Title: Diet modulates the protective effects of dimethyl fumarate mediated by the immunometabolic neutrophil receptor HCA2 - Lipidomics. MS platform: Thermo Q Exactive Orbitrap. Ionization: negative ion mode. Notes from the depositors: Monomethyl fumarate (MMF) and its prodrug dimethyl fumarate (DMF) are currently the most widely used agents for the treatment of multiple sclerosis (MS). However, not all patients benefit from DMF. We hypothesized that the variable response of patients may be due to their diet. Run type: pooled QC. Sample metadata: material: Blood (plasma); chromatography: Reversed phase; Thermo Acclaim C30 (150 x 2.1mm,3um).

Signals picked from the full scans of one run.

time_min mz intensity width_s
4.82 729.182 3.2e4 7
4.85 596.397 2.9e5 11
4.85 536.375 2.4e5 11
4.85 606.417 8.5e4 10
4.85 663.476 7.1e4 10
4.85 603.454 6.2e4 10
4.85 664.385 4.4e4 11
4.85 732.373 3.2e4 11
4.88 666.439 1.6e5 10
4.90 629.469 2.8e4 8
4.92 958.573 8.4e4 9
4.99 1314.719 1.4e5 9
5.01 987.621 1.6e5 7
5.01 1067.165 7.2e4 10
5.01 955.235 7.0e4 10
5.01 1145.181 6.6e4 10
5.01 829.214 5.1e4 7
5.01 537.929 3.5e4 12
5.01 488.384 3.5e4 10
5.01 648.426 3.3e4 6
5.01 489.396 3.1e4 13
5.04 832.290 2.8e5 7
5.04 1089.575 2.5e5 7
5.04 1021.588 2.1e5 7
5.04 931.618 1.8e5 6
5.04 968.265 1.7e5 7
5.04 1009.206 1.6e5 10
5.04 491.320 1.4e5 9
5.04 1157.563 1.4e5 7
5.04 1225.548 1.3e5 7
5.04 595.263 1.3e5 10
5.04 611.236 1.1e5 7
5.04 591.251 1.1e5 9
5.04 815.198 1.1e5 9
5.04 1293.537 1.1e5 6
5.04 900.277 1.0e5 10
5.04 659.239 1.0e5 10
5.04 577.319 9.8e4 7
5.04 999.176 9.7e4 9
5.04 663.251 9.4e4 7
5.04 751.271 8.5e4 7
5.04 819.259 7.7e4 10
5.04 863.201 7.6e4 10
5.04 799.225 7.5e4 7
5.04 459.328 7.5e4 22
5.04 731.238 6.7e4 7
5.04 679.224 6.6e4 7
5.04 487.380 6.3e4 13
5.04 1213.170 6.2e4 9
5.04 1172.228 5.4e4 7
5.04 781.471 5.2e4 9
5.04 747.211 5.2e4 10
5.04 1665.959 4.3e4 15
5.04 822.233 3.6e4 10
5.04 573.455 3.4e4 41
5.04 758.506 3.2e4 10
5.04 425.365 3.1e4 17
5.06 873.230 3.2e5 9
5.06 941.218 1.9e5 10
5.06 727.227 1.6e5 10
5.06 795.214 1.3e5 9
5.06 1077.192 1.1e5 10
5.06 1036.253 9.9e4 7
5.06 931.191 8.4e4 9
5.06 1104.239 8.0e4 7
5.06 1023.220 7.7e4 10
5.06 887.246 6.8e4 9
5.06 465.349 6.6e4 10
5.06 867.213 6.5e4 9
5.06 754.246 6.1e4 10
5.06 618.270 5.6e4 9
5.06 465.261 5.5e4 9
5.06 683.283 5.3e4 7
5.06 1091.207 4.7e4 10
5.06 985.607 4.7e4 13
5.06 883.187 4.6e4 9
5.06 686.258 4.6e4 9
5.06 935.201 4.1e4 10
5.06 688.999 3.3e4 10
5.06 514.895 3.3e4 54
5.06 465.573 3.3e4 9
5.06 615.296 2.9e4 9
5.09 593.480 5.9e4 18
5.09 797.212 4.3e4 10
5.09 744.220 3.2e4 13
5.09 629.962 3.0e4 16
5.11 778.532 1.1e5 9
5.11 441.088 6.1e4 17
5.11 561.974 3.7e4 5
5.14 752.517 1.0e5 7
5.19 690.776 1.3e5 10
5.19 688.779 5.5e4 6
5.19 696.766 3.8e4 8
5.21 692.773 1.5e5 8
5.23 961.609 3.8e5 8
5.23 913.587 3.6e5 9
5.23 978.599 1.4e5 8
5.23 1029.597 4.6e4 6
5.25 722.507 3.7e4 11
5.27 508.358 6.1e4 10
